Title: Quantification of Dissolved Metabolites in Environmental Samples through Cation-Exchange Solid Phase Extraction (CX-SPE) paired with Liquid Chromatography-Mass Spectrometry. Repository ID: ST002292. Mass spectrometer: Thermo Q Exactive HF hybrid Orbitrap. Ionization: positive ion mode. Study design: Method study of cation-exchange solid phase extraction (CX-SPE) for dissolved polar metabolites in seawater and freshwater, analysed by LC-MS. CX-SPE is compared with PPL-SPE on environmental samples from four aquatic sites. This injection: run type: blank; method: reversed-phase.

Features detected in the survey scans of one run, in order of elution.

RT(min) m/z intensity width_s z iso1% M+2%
4.90 172.070 2.3e5 3 - - -
4.90 301.103 1.8e5 4 1 23 -
4.90 334.123 1.5e5 4 - - -
4.90 283.098 1.3e5 4 - - -
4.90 305.107 1.1e5 3 - - -
4.90 282.091 9.7e4 4 - - -
4.90 143.066 9.2e4 4 - - -
4.90 220.589 9.2e4 2 - - -
4.90 207.998 8.1e4 33 - - -
4.90 440.171 7.0e4 3 - - -
4.90 266.062 6.1e4 3 - - -
4.90 308.091 6.1e4 4 - - -
4.90 385.046 5.9e4 4 - - -
4.90 185.117 5.9e4 4 - - -
4.90 398.077 5.7e4 3 - - -
4.91 151.556 3.4e5 3 2 14 -
4.91 160.060 2.9e5 4 2 15 -
4.91 139.547 2.6e5 3 - - -
4.91 282.108 2.3e5 4 - - -
4.91 290.080 1.7e5 3 - - -
4.91 306.114 1.5e5 4 - - -
4.91 237.083 1.3e5 4 - - -
4.91 163.579 1.2e5 4 - - -
4.91 296.053 1.2e5 3 - - -
4.91 281.102 1.1e5 4 - - -
4.91 130.542 1.0e5 3 - - -
4.91 200.076 1.0e5 3 - - -
4.91 148.552 9.5e4 3 - - -
4.91 307.120 9.3e4 4 - - -
4.91 467.209 8.7e4 3 - - -
4.91 123.097 8.3e4 3 - - -
4.91 270.066 7.9e4 3 - - -
4.91 305.124 7.5e4 3 - - -
4.91 366.061 6.7e4 4 - - -
4.91 317.075 6.6e4 3 - - -
4.91 264.098 6.6e4 4 - - -
4.91 153.051 5.8e4 3 - - -
4.91 226.160 5.7e4 3 - - -
4.91 121.102 5.1e4 4 - - -
4.91 304.101 5.1e4 3 - - -
